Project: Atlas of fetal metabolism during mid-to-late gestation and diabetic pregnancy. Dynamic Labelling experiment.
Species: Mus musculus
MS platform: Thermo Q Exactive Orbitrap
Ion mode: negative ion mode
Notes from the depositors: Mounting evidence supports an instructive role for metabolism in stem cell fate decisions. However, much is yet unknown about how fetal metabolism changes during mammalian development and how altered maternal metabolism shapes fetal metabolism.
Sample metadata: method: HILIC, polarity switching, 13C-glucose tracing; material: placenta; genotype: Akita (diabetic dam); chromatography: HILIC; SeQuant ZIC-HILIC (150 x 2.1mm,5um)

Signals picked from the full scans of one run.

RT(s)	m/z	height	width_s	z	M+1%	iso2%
225	308.124	7.3e4	23	-	-	-
225	219.076	6.5e4	39	-	-	-
225	202.028	5.7e4	23	-	-	-
225	360.070	4.3e4	13	-	-	-
225	224.011	2.0e4	23	-	-	-
228	204.063	7.8e4	13	-	-	-
228	153.996	6.0e4	17	-	-	-
228	222.029	5.2e4	36	-	-	-
228	151.038	2.7e4	145	-	-	-
228	174.076	1.5e4	13	-	-	-
228	200.172	1.4e4	30	-	-	-
228	72.008	1.4e4	20	-	-	-
228	106.979	1.2e4	17	-	-	-
231	159.076	1.3e5	13	-	-	-
231	173.983	5.2e4	13	-	-	-
231	149.044	4.1e4	20	-	-	-
231	415.181	2.4e4	17	-	-	-
231	209.089	1.9e4	83	-	-	-
231	101.979	1.6e4	13	-	-	-
231	181.035	1.6e4	17	-	-	-
231	169.122	1.4e4	20	-	-	-
231	224.082	1.2e4	52	-	-	-
231	168.065	9.9e3	23	-	-	-
231	219.112	9.5e3	17	-	-	-
231	172.141	9.1e3	17	-	-	-
231	211.133	8.2e3	17	-	-	-
235	306.056	4.1e4	13	-	-	-
235	239.064	1.6e4	23	-	-	-
235	302.863	1.3e4	36	-	-	-
238	156.101	1.3e5	30	1	10	-
238	322.113	9.8e4	33	1	15	-
238	220.092	7.6e4	36	-	-	-
238	196.071	6.5e4	36	-	-	-
238	173.008	6.5e4	13	-	-	-
238	265.043	6.1e4	23	-	-	-
238	296.099	4.2e4	36	-	-	-
238	218.102	4.0e4	27	-	-	-
238	184.966	3.0e4	49	-	-	-
238	110.023	2.9e4	36	-	-	-
238	110.034	2.6e4	40	-	-	-
238	305.035	2.4e4	20	-	-	-
238	255.980	1.4e4	26	-	-	-
238	199.071	1.3e4	23	-	-	-
238	96.987	1.3e4	46	-	-	-
238	201.112	1.2e4	43	-	-	-
238	141.922	8.9e3	23	-	-	-
241	126.903	2.0e5	13	-	-	-
241	279.038	1.2e5	26	1	11	33
241	189.086	1.0e5	23	-	-	-
241	155.008	8.4e4	20	-	-	-
241	150.016	7.1e4	36	-	-	-
241	195.043	6.2e4	17	-	-	-
241	176.055	3.9e4	23	-	-	-
241	190.008	1.9e4	30	-	-	-
241	156.011	1.8e4	110	-	-	-
241	200.055	1.8e4	23	-	-	-
241	293.897	1.7e4	46	-	-	-
241	393.955	1.6e4	43	-	-	-
241	359.869	1.5e4	36	-	-	-
241	244.093	1.4e4	23	-	-	-
241	432.814	1.2e4	40	-	-	-
241	201.087	1.1e4	33	-	-	-
245	245.077	1.3e5	23	1	12	-
245	198.112	6.8e4	26	-	-	-
245	150.012	3.9e4	26	-	-	-
245	135.065	2.5e4	26	-	-	-
245	267.059	2.3e4	20	-	-	-
245	152.034	1.9e4	139	-	-	-
245	174.039	1.7e4	16	-	-	-
245	170.044	1.2e4	26	-	-	-
245	190.071	1.1e4	23	-	-	-
248	197.004	8.4e4	20	-	-	-
248	262.976	4.8e4	20	-	-	-
248	310.095	4.3e4	39	-	-	-
248	91.038	4.1e4	20	-	-	-
248	302.968	3.8e4	17	-	-	-
248	236.997	3.4e4	20	-	-	-
248	206.005	3.2e4	20	-	-	-
248	404.129	2.8e4	16	-	-	-
248	447.207	2.6e4	36	-	-	-
248	318.942	2.6e4	20	-	-	-
248	253.049	2.2e4	16	-	-	-
248	148.951	1.9e4	129	-	-	-
248	384.914	1.8e4	13	-	-	-
248	324.073	1.7e4	16	-	-	-
248	140.985	1.6e4	63	-	-	-
248	166.006	1.5e4	20	-	-	-
248	346.055	1.5e4	13	-	-	-
248	311.969	1.2e4	13	-	-	-
248	153.029	1.1e4	13	-	-	-
251	172.985	7.1e4	23	-	-	-
251	144.029	5.4e4	20	-	-	-
251	136.027	5.1e4	20	-	-	-
251	278.950	4.6e4	20	-	-	-
251	126.018	4.4e4	20	-	-	-
251	293.050	3.8e4	13	-	-	-
251	318.080	3.0e4	13	-	-	-
251	192.988	2.8e4	16	-	-	-
251	134.022	2.5e4	17	-	-	-
251	212.978	2.4e4	16	-	-	-
251	166.045	2.3e4	73	-	-	-
251	288.106	2.2e4	13	-	-	-
251	137.023	2.2e4	36	-	-	-
251	281.053	2.1e4	20	-	-	-
251	139.050	2.0e4	23	-	-	-
251	214.970	1.8e4	13	-	-	-
251	304.065	1.7e4	13	-	-	-
251	209.053	1.6e4	20	-	-	-
251	245.038	1.5e4	23	-	-	-
251	128.030	1.3e4	16	-	-	-
251	210.043	1.2e4	20	-	-	-
251	232.923	1.2e4	26	-	-	-
251	150.000	1.2e4	49	-	-	-
251	136.039	1.1e4	33	-	-	-
251	138.054	1.1e4	26	-	-	-
251	165.990	9.3e3	16	-	-	-
251	100.002	9.2e3	26	-	-	-
254	187.071	1.9e5	30	1	13	-
254	144.044	1.9e5	20	-	-	-
254	207.076	1.1e5	20	-	-	-
254	313.137	8.9e4	13	-	-	-
254	168.026	6.8e4	23	-	-	-
254	249.006	6.2e4	13	-	-	-
254	278.123	5.8e4	30	-	-	-
254	219.097	5.0e4	33	-	-	-
254	218.019	4.4e4	20	-	-	-
254	343.110	3.8e4	13	-	-	-
254	229.058	3.1e4	16	-	-	-
254	142.990	2.9e4	13	-	-	-
254	84.044	2.9e4	23	-	-	-
254	176.070	2.8e4	23	-	-	-
254	267.097	2.6e4	33	-	-	-
254	182.011	2.5e4	13	-	-	-
254	82.028	2.3e4	133	-	-	-
254	207.048	1.9e4	13	-	-	-
254	220.016	1.7e4	13	-	-	-
254	208.019	1.7e4	16	-	-	-
254	118.003	1.5e4	65	-	-	-
254	118.065	1.3e4	13	-	-	-
254	99.924	1.2e4	49	-	-	-
254	121.039	1.1e4	43	-	-	-
254	187.933	9.1e3	30	-	-	-
258	74.023	1.4e5	27	-	-	-
258	98.023	1.0e5	33	-	-	-
258	188.044	6.9e4	23	-	-	-
258	130.093	4.0e4	17	-	-	-
258	176.001	3.6e4	17	-	-	-
258	104.034	3.4e4	23	-	-	-
258	366.102	2.5e4	29	-	-	-
258	121.050	1.9e4	83	-	-	-
258	284.143	1.9e4	30	-	-	-
258	196.064	1.9e4	52	-	-	-
258	386.180	1.6e4	103	-	-	-
258	253.085	1.5e4	116	-	-	-
258	327.984	1.3e4	43	-	-	-
258	253.118	1.2e4	16	-	-	-
258	208.984	1.2e4	30	-	-	-
258	231.022	1.1e4	16	-	-	-
258	134.893	1.0e4	17	-	-	-
258	160.087	9.1e3	13	-	-	-
261	142.086	2.0e5	23	1	7	-
261	204.912	1.9e5	82	-	-	-
261	283.163	1.1e5	17	-	-	-
261	244.904	1.1e5	102	-	-	-
261	172.956	9.8e4	39	-	-	-
261	158.081	9.0e4	26	-	-	-
261	154.946	7.8e4	36	-	-	-
261	170.078	5.8e4	20	-	-	-
261	122.974	4.9e4	60	-	-	-
261	174.015	2.8e4	17	-	-	-
261	106.979	2.7e4	14	-	-	-
261	113.059	2.5e4	136	-	-	-
261	359.123	2.2e4	26	-	-	-
261	417.178	1.9e4	20	-	-	-
261	225.054	1.7e4	29	-	-	-
261	214.068	1.7e4	20	-	-	-
261	366.842	1.6e4	43	-	-	-
261	185.055	1.6e4	30	-	-	-
261	269.102	1.4e4	43	-	-	-
261	299.122	1.2e4	16	-	-	-
261	173.956	1.1e4	26	-	-	-
261	126.054	1.1e4	46	-	-	-
261	250.055	1.0e4	23	-	-	-
261	235.180	9.4e3	20	-	-	-
264	101.023	1.9e5	29	-	-	-
264	203.066	1.1e5	29	1	10	-
264	301.119	8.9e4	13	-	-	-
264	337.043	7.3e4	26	-	-	-
264	161.044	4.1e4	26	-	-	-
264	260.879	3.5e4	36	-	-	-
264	326.850	2.9e4	36	-	-	-
264	117.054	2.9e4	59	-	-	-
264	178.932	2.9e4	59	-	-	-
264	206.001	2.8e4	13	-	-	-
264	381.201	2.2e4	139	-	-	-
264	418.181	1.7e4	52	-	-	-
264	111.044	1.3e4	110	-	-	-
264	141.054	1.1e4	55	-	-	-
264	223.107	1.0e4	46	-	-	-
264	185.044	1.0e4	30	-	-	-
